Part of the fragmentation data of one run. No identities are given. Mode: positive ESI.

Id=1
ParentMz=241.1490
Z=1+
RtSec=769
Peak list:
57.0718 <33>
67.0563 <5>
69.0720 <6>
70.0672 <26>
72.0829 <14>
81.0721 <10>
83.0878 <6>
85.0671 <4>
86.0987 <10>
95.0516 <4>
95.0879 <8>
98.9866 <25>
107.0881 <7>
109.0673 <5>
109.1037 <6>
116.0732 <11>
121.0675 <5>
121.1039 <5>
131.0883 <4>
135.0833 <7>
149.0992 <5>
151.0785 <4>
161.0994 <4>
163.0787 <23>
173.1366 <4>
174.9958 <6>
198.0828 <12>
207.1422 <12>
211.0909 <7>
215.1433 <4>
219.1423 <100>
220.1457 <14>
223.0681 <4>
225.0473 <24>
229.1591 <13>
230.1180 <5>
END

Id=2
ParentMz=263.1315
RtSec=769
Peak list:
55.0562 <10>
57.0719 <55>
67.0564 <10>
69.0721 <14>
70.0673 <97>
72.0830 <53>
81.0722 <18>
83.0879 <14>
86.0988 <41>
93.0724 <9>
95.0880 <22>
97.0673 <10>
98.9867 <88>
107.0882 <10>
109.1039 <14>
116.0734 <37>
118.0891 <9>
119.0520 <9>
120.0836 <15>
121.1040 <11>
174.9960 <19>
200.1437 <10>
207.1061 <19>
215.1435 <19>
220.1460 <9>
223.0684 <10>
225.0477 <46>
226.0473 <11>
227.0270 <9>
229.1595 <52>
230.1183 <24>
235.1015 <9>
237.0843 <13>
244.1342 <18>
245.1183 <100>
246.1219 <10>
END

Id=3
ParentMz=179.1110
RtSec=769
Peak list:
55.0561 <9>
57.0718 <51>
67.0562 <10>
69.0719 <14>
70.0672 <21>
72.0828 <12>
81.0721 <19>
83.0877 <17>
85.0670 <9>
86.0986 <10>
93.0722 <10>
95.0879 <21>
98.9777 <100>
98.9864 <24>
105.0723 <9>
107.0516 <10>
107.0880 <11>
109.1036 <16>
111.0829 <9>
116.0732 <12>
116.9885 <14>
121.0674 <9>
121.1038 <9>
133.0675 <10>
135.0832 <16>
135.1196 <9>
139.0417 <18>
149.0991 <10>
149.1355 <10>
151.0784 <12>
153.0576 <25>
161.0993 <11>
163.0786 <47>
171.1413 <12>
174.9957 <10>
179.1102 <15>
END

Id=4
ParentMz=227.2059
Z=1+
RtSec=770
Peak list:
55.0562 <6>
57.0719 <52>
67.0564 <8>
69.0721 <11>
70.0673 <29>
72.0830 <17>
81.0722 <15>
83.0515 <8>
83.0879 <11>
85.0672 <8>
86.0988 <13>
93.0724 <6>
95.0517 <7>
95.0881 <13>
98.9780 <11>
98.9867 <24>
107.0518 <7>
107.0882 <8>
109.0675 <6>
109.1039 <11>
116.0734 <12>
121.0677 <7>
121.1040 <7>
123.0833 <5>
135.0834 <10>
149.0994 <7>
151.0787 <6>
153.0580 <9>
163.0789 <27>
193.1629 <6>
198.0830 <9>
207.1423 <16>
211.0910 <12>
219.1424 <100>
220.1458 <15>
225.0475 <18>
END

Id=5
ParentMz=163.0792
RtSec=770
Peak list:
55.0561 <7>
57.0718 <33>
67.0562 <7>
69.0719 <9>
70.0672 <12>
81.0720 <12>
83.0877 <16>
85.0670 <6>
93.0722 <7>
95.0879 <17>
98.9777 <100>
98.9863 <14>
101.0107 <6>
105.0723 <7>
107.0516 <7>
107.0880 <9>
109.1036 <14>
111.0829 <6>
116.0731 <8>
116.9885 <19>
121.0674 <6>
121.1038 <7>
123.1194 <6>
133.0675 <9>
135.0832 <10>
135.1195 <7>
139.0417 <14>
139.0781 <7>
143.0884 <6>
149.0263 <7>
149.0991 <7>
149.1355 <9>
151.0784 <9>
153.0576 <20>
161.0993 <8>
163.0785 <33>
END

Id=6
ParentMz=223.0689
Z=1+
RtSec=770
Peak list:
57.0718 <33>
67.0563 <5>
69.0719 <7>
70.0672 <20>
72.0828 <12>
81.0720 <10>
83.0513 <7>
83.0877 <8>
86.0986 <9>
95.0879 <10>
98.9777 <9>
98.9865 <15>
107.0516 <5>
107.0880 <7>
109.1037 <10>
116.0732 <10>
121.0674 <6>
121.1038 <6>
123.0831 <5>
135.0832 <9>
135.1196 <5>
139.0782 <5>
149.0991 <7>
149.1355 <6>
151.0784 <5>
153.0577 <7>
161.0993 <5>
163.0786 <23>
193.1626 <12>
198.0827 <12>
207.1420 <18>
211.0907 <16>
215.1108 <6>
215.1433 <5>
219.1421 <100>
220.1455 <14>
END

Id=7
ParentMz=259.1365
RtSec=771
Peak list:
57.0718 <30>
69.0720 <7>
70.0673 <38>
72.0829 <22>
81.0722 <12>
83.0878 <7>
86.0988 <16>
93.0723 <5>
95.0880 <10>
98.9866 <22>
107.0881 <8>
109.0674 <6>
109.1038 <7>
116.0733 <16>
119.0883 <5>
120.0835 <6>
121.1040 <7>
135.0834 <7>
149.1357 <5>
163.0788 <27>
173.1369 <5>
174.9959 <5>
200.1436 <6>
215.1436 <9>
219.1425 <100>
220.1458 <15>
223.0683 <5>
225.0475 <25>
226.0471 <5>
228.1389 <5>
229.1593 <22>
230.1182 <11>
237.0841 <6>
244.1341 <9>
245.1181 <50>
246.1218 <5>
END

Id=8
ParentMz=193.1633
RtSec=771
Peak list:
55.0561 <17>
57.0718 <85>
67.0563 <14>
69.0719 <19>
70.0672 <38>
72.0829 <21>
81.0721 <28>
83.0514 <19>
83.0877 <31>
85.0670 <14>
86.0987 <18>
93.0722 <14>
95.0879 <31>
98.9777 <100>
98.9864 <29>
105.0723 <17>
107.0880 <17>
109.1037 <28>
116.0732 <19>
116.9885 <22>
121.0674 <12>
121.1038 <16>
133.0676 <20>
135.0832 <21>
135.1196 <13>
139.0417 <19>
139.0782 <13>
149.0991 <16>
149.1355 <14>
151.0784 <18>
153.0577 <25>
161.0993 <18>
163.0786 <54>
179.1102 <19>
181.1259 <14>
193.1625 <46>
END

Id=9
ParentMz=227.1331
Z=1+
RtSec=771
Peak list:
55.0562 <8>
57.0719 <63>
67.0564 <9>
69.0721 <11>
70.0673 <35>
72.0830 <21>
81.0722 <17>
83.0515 <13>
83.0879 <13>
85.0672 <8>
86.0988 <15>
93.0724 <8>
95.0517 <8>
95.0881 <18>
98.9779 <14>
98.9867 <19>
107.0518 <8>
107.0882 <10>
109.1039 <18>
116.0734 <14>
121.0677 <7>
121.1040 <9>
135.0835 <11>
149.0993 <10>
149.1357 <7>
151.0787 <8>
153.0580 <9>
163.0789 <27>
193.1629 <18>
198.0830 <11>
207.1423 <22>
211.0911 <18>
215.1112 <7>
219.1424 <100>
220.1458 <14>
225.0475 <21>
END

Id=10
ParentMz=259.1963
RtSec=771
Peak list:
55.0564 <4>
57.0721 <28>
69.0723 <5>
70.0675 <31>
72.0832 <16>
81.0724 <8>
83.0882 <5>
86.0991 <14>
95.0883 <7>
97.0675 <4>
98.9870 <13>
107.0886 <6>
109.0677 <5>
109.1042 <6>
116.0737 <15>
120.0840 <5>
121.1044 <5>
135.0837 <5>
149.0997 <4>
163.0793 <19>
200.1442 <7>
215.1443 <10>
219.1433 <100>
220.1466 <12>
223.0692 <5>
225.0483 <27>
226.0481 <5>
227.0275 <5>
227.1078 <4>
228.1396 <7>
229.1601 <24>
230.1189 <12>
237.0850 <6>
244.1349 <10>
245.1191 <62>
246.1228 <7>
END

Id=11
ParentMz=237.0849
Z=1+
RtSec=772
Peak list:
55.0562 <10>
57.0718 <71>
67.0563 <11>
69.0720 <14>
70.0673 <56>
72.0829 <38>
81.0722 <21>
83.0878 <19>
86.0988 <25>
95.0880 <22>
98.9866 <12>
107.0881 <13>
109.1038 <17>
116.0733 <26>
119.0519 <13>
121.1040 <12>
135.0834 <12>
149.0993 <16>
149.1357 <12>
151.0786 <10>
163.0788 <19>
187.0794 <13>
198.0830 <21>
200.1436 <12>
207.1423 <31>
211.0911 <16>
215.1112 <18>
215.1438 <19>
219.1425 <100>
220.1458 <13>
223.0683 <12>
225.0475 <55>
228.1389 <12>
229.1593 <34>
230.1182 <15>
237.0841 <12>
END

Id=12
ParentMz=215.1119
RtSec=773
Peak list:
55.0561 <19>
57.0718 <100>
67.0563 <17>
69.0720 <22>
70.0672 <63>
72.0829 <45>
81.0721 <31>
83.0514 <35>
83.0878 <39>
85.0671 <15>
86.0987 <30>
93.0723 <16>
95.0879 <35>
97.0672 <15>
98.9778 <31>
105.0724 <24>
107.0881 <19>
109.1037 <44>
116.0733 <33>
119.0518 <20>
121.1039 <23>
123.0832 <15>
133.0676 <24>
135.0833 <20>
135.1197 <16>
149.0992 <20>
149.1356 <18>
151.0785 <20>
161.0994 <19>
163.0787 <26>
179.1104 <20>
193.1627 <80>
198.0828 <22>
200.1434 <16>
207.1422 <57>
215.1110 <23>
END

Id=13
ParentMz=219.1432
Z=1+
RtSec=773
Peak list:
55.0563 <20>
57.0719 <100>
67.0564 <13>
69.0721 <20>
70.0674 <69>
72.0831 <48>
81.0723 <28>
83.0516 <32>
83.0880 <37>
85.0672 <15>
86.0989 <34>
93.0725 <14>
95.0881 <34>
97.0674 <14>
97.1038 <13>
98.9780 <27>
107.0883 <19>
109.1040 <40>
116.0735 <37>
119.0521 <18>
121.1041 <21>
123.0834 <14>
135.0836 <18>
135.1199 <16>
149.0995 <21>
149.1359 <19>
161.0997 <14>
163.0791 <15>
179.1107 <14>
193.1631 <72>
198.0832 <20>
200.1439 <19>
207.1426 <42>
215.1115 <21>
215.1441 <19>
219.1428 <68>
END

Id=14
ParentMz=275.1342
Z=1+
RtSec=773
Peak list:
55.0562 <4>
57.0719 <25>
69.0470 <3>
69.0721 <5>
70.0674 <48>
72.0830 <32>
81.0722 <7>
83.0879 <5>
86.0989 <20>
93.0724 <4>
95.0881 <8>
97.0674 <5>
98.9868 <4>
107.0883 <4>
109.1039 <6>
116.0735 <17>
118.0891 <5>
119.0520 <6>
120.0837 <7>
121.1041 <5>
123.0834 <4>
149.0995 <5>
179.1107 <4>
191.1109 <4>
200.1439 <12>
209.1219 <4>
215.1439 <13>
227.1077 <5>
228.1392 <11>
229.1596 <24>
230.1185 <12>
237.0845 <6>
244.1344 <11>
245.1185 <100>
246.1220 <10>
265.1855 <5>
END

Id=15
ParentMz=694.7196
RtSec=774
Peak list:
70.0672 <100>
71.0705 <4>
72.0828 <21>
74.0621 <3>
84.0466 <7>
86.0987 <21>
98.0624 <4>
101.0734 <6>
110.0738 <3>
115.0892 <3>
116.0732 <2>
120.0834 <11>
126.0577 <3>
136.0785 <2>
169.1370 <4>
173.1320 <3>
183.1530 <4>
195.1168 <3>
197.1324 <4>
199.1118 <4>
200.1434 <6>
211.1483 <2>
215.1433 <4>
217.1378 <4>
226.1230 <6>
227.1071 <6>
229.1591 <4>
230.1179 <3>
244.1338 <4>
245.1180 <32>
246.1216 <3>
263.1440 <3>
340.1676 <3>
342.1876 <3>
344.1877 <9>
360.1980 <5>
END

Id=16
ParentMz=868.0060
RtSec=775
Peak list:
70.0672 <100>
71.0706 <4>
72.0829 <11>
74.0622 <2>
84.0467 <7>
86.0987 <17>
98.0625 <5>
101.0734 <6>
110.0739 <3>
115.0892 <5>
120.0835 <13>
126.0577 <5>
167.1214 <2>
169.1371 <6>
173.1321 <2>
183.1530 <5>
195.1169 <4>
197.1326 <5>
199.1119 <5>
211.1484 <3>
215.1434 <4>
217.1380 <6>
226.1231 <9>
227.1072 <7>
229.1592 <3>
230.1179 <3>
244.1340 <3>
245.1182 <27>
245.1329 <4>
246.1214 <3>
263.1442 <3>
340.1679 <4>
342.1878 <3>
344.1880 <8>
360.1984 <4>
583.3337 <4>
END

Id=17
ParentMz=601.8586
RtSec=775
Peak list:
55.0562 <2>
70.0673 <100>
71.0706 <4>
72.0829 <29>
74.0622 <3>
84.0467 <6>
84.0831 <2>
86.0988 <26>
98.0625 <3>
101.0735 <6>
110.0739 <4>
115.0893 <3>
116.0733 <4>
120.0836 <11>
126.0578 <2>
136.0786 <3>
169.1372 <3>
173.1322 <2>
183.1532 <4>
195.1170 <2>
197.1326 <3>
199.1120 <3>
200.1436 <7>
215.1435 <4>
217.1381 <3>
226.1232 <4>
227.1073 <6>
229.1594 <6>
230.1181 <4>
244.1341 <4>
245.1182 <38>
246.1219 <4>
340.1678 <2>
342.1875 <3>
344.1879 <11>
360.1982 <6>
END

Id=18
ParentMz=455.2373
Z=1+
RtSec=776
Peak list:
55.0562 <3>
57.0719 <4>
70.0673 <100>
71.0706 <4>
72.0830 <39>
83.0515 <4>
84.0467 <5>
86.0988 <33>
89.0621 <3>
101.0735 <7>
110.0740 <5>
116.0734 <10>
118.0891 <3>
120.0836 <11>
136.0787 <4>
169.1372 <4>
173.1322 <4>
183.1532 <5>
197.1327 <4>
199.1120 <4>
200.1437 <13>
211.1485 <4>
215.1436 <11>
217.1381 <4>
226.1234 <5>
227.1075 <13>
228.1391 <6>
229.1594 <18>
230.1183 <13>
244.1342 <12>
245.1183 <93>
246.1219 <10>
342.1881 <4>
344.1883 <33>
345.1918 <5>
360.1987 <11>
END

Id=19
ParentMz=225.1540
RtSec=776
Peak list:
57.0718 <49>
67.0563 <9>
69.0720 <12>
70.0672 <45>
72.0829 <29>
81.0721 <17>
83.0514 <8>
83.0878 <14>
86.0987 <22>
91.0566 <11>
93.0723 <9>
95.0879 <22>
97.0672 <10>
97.1036 <8>
98.9778 <16>
98.9866 <9>
107.0880 <11>
109.1037 <17>
111.0466 <8>
116.0732 <23>
120.0835 <8>
121.1039 <11>
135.0833 <11>
135.1196 <9>
149.0992 <8>
153.0578 <8>
191.1106 <8>
193.1627 <9>
200.1435 <10>
207.1422 <10>
209.1215 <100>
210.1248 <13>
215.1432 <11>
219.1424 <14>
223.0681 <15>
225.1530 <15>
END

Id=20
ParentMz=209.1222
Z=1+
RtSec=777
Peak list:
57.0718 <36>
67.0562 <5>
69.0719 <9>
70.0672 <23>
72.0828 <17>
81.0720 <12>
83.0877 <10>
86.0986 <12>
91.0565 <10>
93.0722 <5>
95.0879 <16>
97.0671 <7>
98.9777 <19>
98.9865 <6>
105.0723 <12>
107.0880 <8>
109.0673 <6>
109.1037 <13>
111.0465 <7>
116.0732 <14>
116.9885 <6>
119.0881 <5>
121.1038 <9>
123.0831 <5>
133.0675 <14>
135.0832 <7>
135.1196 <7>
137.0988 <5>
151.0784 <6>
153.0577 <8>
161.0993 <7>
179.1103 <9>
181.0531 <6>
191.1104 <6>
200.1433 <5>
209.1213 <100>
END

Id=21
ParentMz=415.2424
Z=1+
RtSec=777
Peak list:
55.0562 <3>
57.0719 <5>
70.0673 <82>
71.0707 <4>
72.0830 <36>
83.0515 <4>
84.0467 <4>
86.0988 <30>
89.0621 <4>
101.0735 <5>
110.0740 <4>
116.0734 <11>
118.0891 <3>
120.0836 <9>
125.0990 <3>
136.0787 <4>
173.1322 <4>
183.1532 <4>
197.1327 <3>
200.1437 <9>
215.1436 <8>
226.1234 <4>
227.1075 <8>
228.1391 <5>
229.1595 <18>
230.1184 <12>
244.1343 <11>
245.1183 <100>
246.1219 <11>
291.1649 <4>
333.1738 <6>
342.1883 <4>
344.1884 <26>
345.1920 <4>
360.1988 <11>
383.2360 <4>
END

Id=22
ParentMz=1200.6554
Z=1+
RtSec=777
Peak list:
84.0467 <21>
86.0988 <55>
98.0626 <26>
115.0893 <22>
120.0836 <73>
126.0579 <32>
155.0848 <24>
169.1372 <22>
183.1532 <36>
195.1171 <28>
197.1327 <24>
199.1120 <33>
211.1486 <21>
217.1382 <53>
226.1234 <69>
227.1075 <45>
229.1231 <18>
229.1595 <39>
230.1181 <21>
245.1185 <100>
245.1334 <54>
308.2032 <23>
337.2303 <18>
340.1685 <57>
342.1883 <41>
344.1886 <60>
383.2367 <38>
427.2797 <21>
453.2545 <26>
455.2747 <31>
583.3357 <63>
584.3390 <22>
653.3746 <20>
827.4459 <51>
828.4489 <23>
926.5161 <34>
END

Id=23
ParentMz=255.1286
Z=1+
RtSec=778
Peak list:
57.0718 <19>
69.0719 <3>
70.0672 <12>
72.0829 <8>
81.0721 <3>
83.0513 <2>
83.0877 <2>
86.0986 <6>
91.0565 <2>
95.0879 <4>
97.0672 <2>
98.9865 <2>
107.0880 <2>
109.1037 <3>
111.0465 <6>
116.0732 <5>
120.0834 <2>
121.1038 <2>
153.0577 <7>
181.0532 <6>
191.1105 <4>
200.1434 <2>
209.1213 <85>
210.1247 <11>
223.0681 <2>
225.0472 <11>
227.0265 <2>
229.1590 <4>
230.1179 <3>
237.0848 <2>
237.1165 <100>
238.1199 <14>
244.1335 <2>
245.1177 <22>
246.1212 <2>
255.1273 <26>
END

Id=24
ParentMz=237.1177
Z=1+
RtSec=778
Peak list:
57.0718 <16>
67.0563 <2>
69.0719 <2>
70.0672 <8>
72.0829 <6>
81.0721 <3>
83.0513 <2>
83.0877 <2>
86.0987 <4>
91.0566 <2>
93.0722 <1>
95.0879 <3>
97.0671 <2>
98.9865 <2>
107.0880 <2>
109.1037 <3>
111.0465 <5>
116.0732 <3>
121.1038 <2>
125.0624 <2>
135.1196 <2>
153.0577 <6>
163.1150 <1>
181.0532 <4>
181.1259 <2>
191.1105 <4>
209.1214 <72>
210.1247 <9>
223.0680 <2>
225.0473 <10>
225.1528 <2>
226.0472 <1>
227.0265 <2>
229.1590 <4>
230.1181 <2>
237.1165 <100>
END

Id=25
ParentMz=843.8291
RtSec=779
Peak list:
70.0673 <100>
71.0706 <4>
72.0829 <10>
74.0622 <3>
84.0467 <7>
86.0987 <16>
98.0625 <5>
101.0734 <6>
110.0739 <2>
115.0892 <5>
120.0835 <12>
126.0577 <4>
148.0635 <2>
167.1214 <2>
169.1371 <5>
173.1321 <3>
183.1530 <4>
195.1169 <3>
197.1325 <5>
199.1119 <3>
211.1484 <2>
215.1434 <2>
217.1379 <5>
226.1231 <8>
227.1072 <4>
229.1592 <3>
230.1180 <2>
245.1181 <29>
246.1214 <3>
340.1678 <4>
342.1876 <3>
344.1878 <5>
383.2356 <2>
453.2531 <2>
455.2734 <2>
583.3329 <4>
END

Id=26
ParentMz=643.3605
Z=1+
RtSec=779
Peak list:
57.0718 <3>
70.0672 <100>
71.0706 <4>
72.0829 <24>
74.0622 <3>
83.0514 <2>
84.0467 <7>
86.0987 <24>
98.0625 <3>
101.0734 <6>
110.0739 <3>
115.0892 <3>
116.0732 <3>
120.0835 <10>
136.0785 <2>
148.0635 <2>
169.1371 <4>
173.1321 <3>
183.1531 <3>
197.1325 <4>
199.1119 <3>
200.1435 <3>
215.1434 <3>
217.1379 <4>
226.1231 <7>
227.1072 <6>
229.1592 <6>
230.1180 <4>
244.1340 <4>
245.1181 <47>
246.1217 <5>
340.1677 <4>
342.1877 <3>
344.1878 <10>
360.1982 <3>
383.2358 <3>
END

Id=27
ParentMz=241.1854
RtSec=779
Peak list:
57.0718 <26>
69.0719 <3>
70.0672 <11>
72.0828 <7>
81.0720 <3>
83.0513 <3>
83.0877 <2>
86.0986 <5>
91.0565 <2>
93.0722 <2>
95.0879 <5>
97.0671 <3>
107.0880 <3>
109.1036 <4>
111.0465 <6>
116.0731 <4>
121.1038 <2>
135.1195 <2>
139.1145 <2>
153.0576 <7>
181.0531 <5>
181.1258 <2>
191.1104 <4>
209.1213 <77>
210.1246 <10>
223.0679 <3>
225.0472 <14>
225.1528 <2>
226.0469 <2>
227.0264 <2>
229.1589 <4>
230.1179 <2>
237.0841 <3>
237.1164 <100>
238.1198 <14>
241.1842 <2>
END

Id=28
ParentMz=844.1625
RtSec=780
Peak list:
70.0672 <100>
71.0704 <4>
72.0828 <10>
74.0621 <3>
84.0466 <8>
86.0986 <17>
98.0623 <5>
101.0733 <6>
115.0891 <5>
120.0833 <13>
126.0576 <4>
148.0633 <3>
167.1212 <2>
169.1368 <5>
173.1319 <3>
183.1528 <4>
195.1166 <3>
197.1323 <6>
199.1116 <4>
211.1481 <2>
217.1377 <6>
226.1228 <10>
227.1070 <5>
229.1589 <3>
230.1177 <3>
244.1337 <2>
245.1179 <38>
245.1318 <5>
246.1210 <4>
340.1674 <6>
342.1874 <4>
344.1876 <6>
383.2355 <2>
453.2532 <2>
455.2732 <2>
583.3332 <4>
END

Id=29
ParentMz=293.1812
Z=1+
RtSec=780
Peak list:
57.0718 <24>
69.0720 <2>
70.0672 <21>
72.0829 <15>
81.0721 <3>
83.0514 <2>
86.0987 <9>
95.0879 <3>
97.0672 <3>
107.0880 <2>
109.1037 <3>
111.0466 <6>
116.0732 <6>
120.0835 <3>
121.1039 <2>
153.0578 <10>
181.0533 <7>
181.1260 <2>
191.1106 <5>
209.1214 <100>
210.1248 <12>
215.1433 <2>
229.1591 <7>
230.1181 <4>
235.1739 <3>
237.1167 <87>
238.1201 <12>
244.1338 <3>
245.1179 <48>
246.1214 <5>
251.1688 <2>
255.1275 <20>
256.1308 <3>
265.1848 <3>
277.1849 <2>
293.1800 <7>
END

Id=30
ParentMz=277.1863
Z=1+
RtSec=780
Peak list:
57.0718 <35>
69.0720 <3>
70.0672 <21>
72.0829 <13>
81.0721 <4>
83.0514 <3>
86.0987 <10>
95.0879 <4>
97.0672 <3>
109.1038 <4>
111.0466 <7>
116.0733 <7>
120.0835 <3>
121.1039 <3>
139.1146 <3>
153.0578 <9>
181.0533 <6>
191.1106 <5>
199.1008 <3>
209.1215 <100>
210.1249 <13>
215.1432 <3>
229.1592 <8>
230.1182 <5>
235.1740 <4>
237.0846 <3>
237.1167 <95>
238.1202 <14>
244.1339 <4>
245.1179 <74>
246.1216 <8>
251.1689 <3>
255.1275 <23>
256.1309 <3>
265.1849 <3>
277.1850 <3>
END

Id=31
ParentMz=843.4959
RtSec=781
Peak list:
70.0672 <100>
71.0705 <5>
72.0829 <10>
74.0622 <3>
84.0467 <8>
86.0987 <17>
98.0625 <5>
101.0734 <6>
110.0739 <2>
115.0892 <5>
120.0835 <12>
126.0577 <4>
148.0635 <2>
167.1214 <2>
169.1371 <5>
173.1321 <3>
183.1530 <3>
195.1169 <3>
197.1326 <4>
199.1118 <3>
209.0964 <2>
211.1484 <2>
215.1434 <2>
217.1379 <5>
226.1231 <9>
227.1073 <5>
229.1592 <2>
230.1179 <2>
245.1181 <32>
246.1217 <3>
340.1678 <5>
342.1877 <3>
344.1879 <5>
453.2534 <2>
455.2733 <2>
583.3329 <4>
END

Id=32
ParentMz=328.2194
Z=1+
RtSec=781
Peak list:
57.0718 <21>
70.0672 <35>
72.0829 <19>
81.0721 <3>
83.0514 <3>
86.0987 <15>
89.0620 <2>
95.0879 <3>
97.0672 <2>
98.9778 <2>
101.0734 <2>
109.1037 <3>
111.0466 <6>
116.0732 <8>
118.0889 <3>
120.0834 <4>
153.0578 <10>
181.0533 <5>
181.1260 <3>
191.1106 <5>
200.1435 <3>
209.1214 <82>
210.1248 <11>
215.1432 <5>
227.1072 <4>
229.1591 <10>
230.1181 <7>
237.1168 <61>
238.1201 <9>
244.1339 <6>
245.1179 <100>
246.1215 <11>
255.1275 <13>
291.1644 <4>
293.1801 <5>
311.1910 <5>
END

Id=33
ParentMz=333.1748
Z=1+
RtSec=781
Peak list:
57.0720 <17>
70.0674 <35>
72.0831 <20>
81.0723 <2>
83.0516 <2>
86.0989 <16>
95.0882 <3>
98.9780 <3>
101.0736 <2>
109.1040 <3>
111.0469 <5>
116.0735 <8>
118.0892 <3>
120.0838 <5>
153.0582 <6>
173.1321 <2>
181.0537 <3>
191.1110 <4>
200.1440 <3>
209.1220 <56>
210.1254 <7>
215.1438 <5>
226.1237 <2>
227.1078 <6>
229.1598 <12>
230.1187 <8>
237.1174 <44>
238.1208 <6>
244.1346 <7>
245.1186 <100>
246.1223 <11>
255.1283 <9>
291.1654 <5>
293.1810 <4>
311.1920 <4>
333.1744 <11>
END

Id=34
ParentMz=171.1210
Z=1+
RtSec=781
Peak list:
55.0561 <7>
57.0717 <48>
67.0562 <7>
69.0719 <15>
70.0671 <13>
71.0512 <8>
72.0828 <9>
81.0720 <16>
83.0877 <10>
86.0986 <7>
91.0565 <8>
93.0722 <10>
95.0515 <7>
95.0878 <23>
97.0671 <9>
98.9777 <100>
107.0879 <11>
109.1036 <15>
116.0731 <8>
116.9884 <22>
121.1037 <11>
123.0466 <25>
123.1194 <7>
129.0725 <18>
135.0831 <7>
135.1195 <12>
139.1144 <12>
143.0883 <17>
149.0263 <7>
149.1354 <11>
151.1511 <8>
159.1199 <7>
165.0943 <9>
167.0735 <8>
169.0892 <7>
171.1202 <11>
END

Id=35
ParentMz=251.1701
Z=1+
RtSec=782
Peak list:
57.0718 <77>
69.0720 <12>
70.0672 <40>
72.0829 <29>
81.0721 <12>
83.0878 <8>
86.0987 <19>
93.0723 <7>
95.0880 <17>
97.0672 <8>
107.0881 <9>
109.1038 <15>
116.0733 <15>
121.1039 <10>
135.1197 <8>
139.1147 <10>
179.1105 <13>
199.1007 <17>
209.1216 <72>
210.1250 <9>
223.0682 <18>
225.0475 <97>
226.0472 <15>
227.0268 <15>
227.0444 <11>
229.1592 <16>
230.1182 <11>
235.1739 <15>
237.0842 <18>
237.1168 <90>
238.1202 <13>
241.1846 <9>
244.1340 <8>
245.1180 <100>
246.1216 <10>
251.1689 <11>
END

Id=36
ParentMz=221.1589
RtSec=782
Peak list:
55.0562 <10>
57.0719 <100>
67.0564 <10>
69.0721 <20>
70.0674 <44>
71.0514 <13>
71.0878 <8>
72.0830 <27>
79.0566 <8>
81.0723 <20>
83.0515 <8>
83.0879 <15>
85.0672 <8>
86.0989 <20>
91.0567 <8>
93.0724 <14>
95.0517 <14>
95.0881 <26>
97.0674 <10>
98.9780 <17>
107.0882 <15>
109.1039 <20>
116.0735 <17>
121.1041 <15>
123.0834 <9>
123.1198 <9>
133.1042 <8>
135.0835 <9>
135.1199 <16>
139.1149 <11>
149.1358 <11>
167.0741 <14>
179.1107 <17>
193.1266 <9>
199.1009 <26>
209.1218 <26>
END

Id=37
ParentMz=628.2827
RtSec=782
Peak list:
57.0718 <6>
70.0673 <100>
71.0706 <4>
72.0829 <22>
74.0622 <3>
83.0514 <5>
84.0467 <7>
86.0987 <23>
98.0625 <3>
101.0734 <7>
110.0739 <4>
115.0892 <4>
116.0733 <4>
120.0835 <12>
136.0785 <3>
148.0635 <3>
169.1371 <5>
173.1321 <4>
183.1530 <4>
197.1325 <5>
199.1118 <4>
200.1435 <3>
215.1434 <4>
217.1380 <4>
226.1232 <9>
227.1072 <9>
229.1593 <6>
230.1180 <5>
244.1340 <5>
245.1181 <67>
246.1217 <7>
340.1679 <6>
342.1877 <5>
344.1880 <15>
453.2538 <3>
455.2738 <3>
END

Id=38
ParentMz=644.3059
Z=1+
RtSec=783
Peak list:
57.0718 <7>
70.0672 <100>
71.0705 <5>
72.0829 <21>
74.0621 <3>
83.0514 <5>
84.0467 <7>
86.0987 <23>
98.0624 <3>
101.0734 <7>
110.0738 <4>
115.0892 <4>
116.0732 <3>
120.0834 <12>
169.1370 <5>
173.1321 <4>
183.1530 <5>
195.1168 <3>
197.1325 <5>
199.1118 <5>
200.1435 <3>
215.1434 <4>
217.1379 <5>
226.1231 <9>
227.1072 <10>
229.1592 <6>
230.1179 <5>
244.1339 <5>
245.1180 <56>
246.1216 <6>
340.1678 <6>
342.1877 <5>
344.1879 <19>
345.1913 <3>
453.2535 <3>
455.2735 <3>
END

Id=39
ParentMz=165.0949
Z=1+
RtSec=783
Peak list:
57.0718 <35>
67.0562 <8>
69.0719 <14>
70.0672 <12>
71.0512 <8>
72.0829 <7>
79.0564 <7>
81.0720 <19>
83.0877 <10>
91.0565 <9>
93.0722 <15>
95.0515 <21>
95.0879 <24>
97.0671 <12>
98.9777 <100>
107.0880 <13>
109.1036 <14>
116.0731 <8>
116.9885 <23>
117.0724 <7>
121.1038 <10>
123.0467 <32>
123.0831 <7>
129.0726 <21>
131.0882 <7>
135.1195 <16>
139.1145 <8>
143.0884 <19>
145.1040 <7>
149.0263 <8>
149.0626 <8>
149.1354 <15>
153.1304 <8>
159.1200 <10>
161.1357 <7>
165.0943 <11>
END

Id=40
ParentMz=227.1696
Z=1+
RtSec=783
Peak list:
55.0562 <6>
57.0719 <53>
67.0564 <7>
69.0721 <11>
70.0674 <30>
71.0514 <9>
72.0831 <18>
79.0566 <6>
81.0723 <14>
83.0879 <10>
86.0989 <13>
91.0568 <6>
93.0724 <11>
95.0517 <27>
95.0881 <17>
97.0674 <7>
98.9780 <12>
105.0726 <6>
107.0883 <12>
109.1039 <13>
116.0735 <11>
119.0885 <5>
121.1041 <8>
123.0834 <8>
133.1042 <5>
135.1199 <10>
149.0631 <8>
149.1358 <7>
167.0740 <20>
177.0587 <9>
179.1106 <10>
193.1266 <6>
199.1009 <10>
209.1218 <8>
223.0684 <19>
225.0477 <100>
END

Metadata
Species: Buttiauxella noackiae
Mass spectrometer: Q Exactive
Preparation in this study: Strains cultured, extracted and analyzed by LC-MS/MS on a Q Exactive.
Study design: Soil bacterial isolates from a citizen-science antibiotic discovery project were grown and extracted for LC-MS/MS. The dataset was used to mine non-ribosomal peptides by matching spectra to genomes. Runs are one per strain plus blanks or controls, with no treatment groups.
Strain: NSW 11
Dataset: Tiny Earth JGI strains Batch 1
Repository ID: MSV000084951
